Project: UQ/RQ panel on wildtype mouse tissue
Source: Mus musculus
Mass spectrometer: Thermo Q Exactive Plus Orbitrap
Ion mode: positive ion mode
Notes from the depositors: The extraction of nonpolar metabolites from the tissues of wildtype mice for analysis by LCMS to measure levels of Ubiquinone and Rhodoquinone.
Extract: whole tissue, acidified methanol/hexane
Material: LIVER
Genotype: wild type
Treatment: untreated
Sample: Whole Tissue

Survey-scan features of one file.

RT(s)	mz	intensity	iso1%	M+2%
329	977.715	1.8e4	-	-
330	647.502	4.3e4	-	-
330	943.717	3.6e4	-	-
330	793.573	2.0e4	-	-
331	648.492	2.0e4	-	-
332	906.671	1.8e4	-	-
332	875.462	2.0e4	-	-
332	872.721	1.8e4	-	-
333	610.612	3.3e4	-	-
334	757.566	3.9e4	-	-
334	929.667	2.3e4	-	-
334	792.573	2.2e4	-	-
334	825.569	1.8e4	-	-
335	888.764	2.4e4	-	-
335	717.429	5.2e4	64	26
335	824.582	4.2e4	-	-
335	842.559	4.0e4	70	-
335	906.653	3.1e4	-	-
335	799.570	2.7e4	-	-
335	824.094	2.5e4	77	-
335	729.428	2.5e4	59	-
335	703.402	2.4e4	-	-
335	714.513	2.2e4	-	-
335	823.582	2.1e4	-	-
335	947.687	1.8e4	-	-
335	864.657	1.8e4	-	-
336	716.428	3.1e4	-	-
337	975.744	5.2e4	61	-
337	900.712	3.1e4	-	-
337	888.784	2.5e4	-	-
337	631.467	1.8e4	-	-
337	943.717	3.1e4	-	-
337	781.557	2.8e4	-	-
337	996.802	2.5e4	-	-
337	638.647	1.9e4	-	-
337	675.513	1.8e4	-	-
339	801.594	2.3e4	-	-
339	843.730	2.2e4	-	-
339	842.723	2.2e4	-	-
340	944.762	3.8e4	-	-
340	872.768	2.1e4	-	-
340	927.690	4.6e4	66	-
340	621.435	2.7e4	-	-
340	646.647	2.6e4	47	-
340	901.688	2.1e4	-	-
340	665.668	1.7e4	-	-
342	664.655	3.7e4	-	-
342	842.554	3.4e4	68	-
342	614.488	1.8e4	-	-
342	610.624	4.0e4	-	-
343	873.695	3.1e4	-	-
343	890.652	4.5e4	-	-
343	811.592	3.7e4	-	-
343	854.567	3.2e4	-	-
343	953.712	2.5e4	-	-
343	879.647	2.5e4	-	-
343	616.465	2.2e4	-	-
343	745.561	2.1e4	-	-
344	613.616	6.0e4	-	-
344	898.760	5.7e4	-	-
344	905.654	5.1e4	-	-
344	871.735	4.5e4	-	-
344	886.703	4.5e4	-	-
344	647.473	4.1e4	39	-
344	657.509	3.7e4	-	-
344	863.649	3.7e4	-	-
344	610.610	3.7e4	-	-
344	887.696	3.6e4	-	-
344	673.491	3.5e4	-	-
344	844.531	3.4e4	-	-
344	629.477	3.1e4	57	-
344	645.448	3.0e4	-	-
344	929.656	2.7e4	-	-
344	799.577	2.6e4	-	-
344	872.755	2.6e4	-	-
344	601.517	2.5e4	-	-
344	703.416	2.4e4	-	-
344	839.669	2.3e4	-	-
344	775.575	2.2e4	-	-
344	659.529	2.0e4	-	-
344	675.502	2.0e4	33	-
344	792.551	1.9e4	-	-
344	771.572	1.9e4	-	-
344	851.720	1.9e4	-	-
344	619.433	1.9e4	-	-
344	797.550	1.8e4	63	-
344	904.677	1.8e4	-	-
344	600.606	1.7e4	49	-
345	722.504	3.3e4	-	-
345	844.520	2.6e4	-	-
345	928.720	2.2e4	-	-
345	714.519	2.0e4	-	-
345	665.580	1.9e4	-	-
345	754.534	1.9e4	-	-
345	767.535	1.9e4	-	-
346	831.563	2.3e4	-	-
347	914.733	4.0e4	-	-
347	940.719	2.8e4	-	-
347	792.559	2.1e4	-	-
347	957.692	2.0e4	-	-
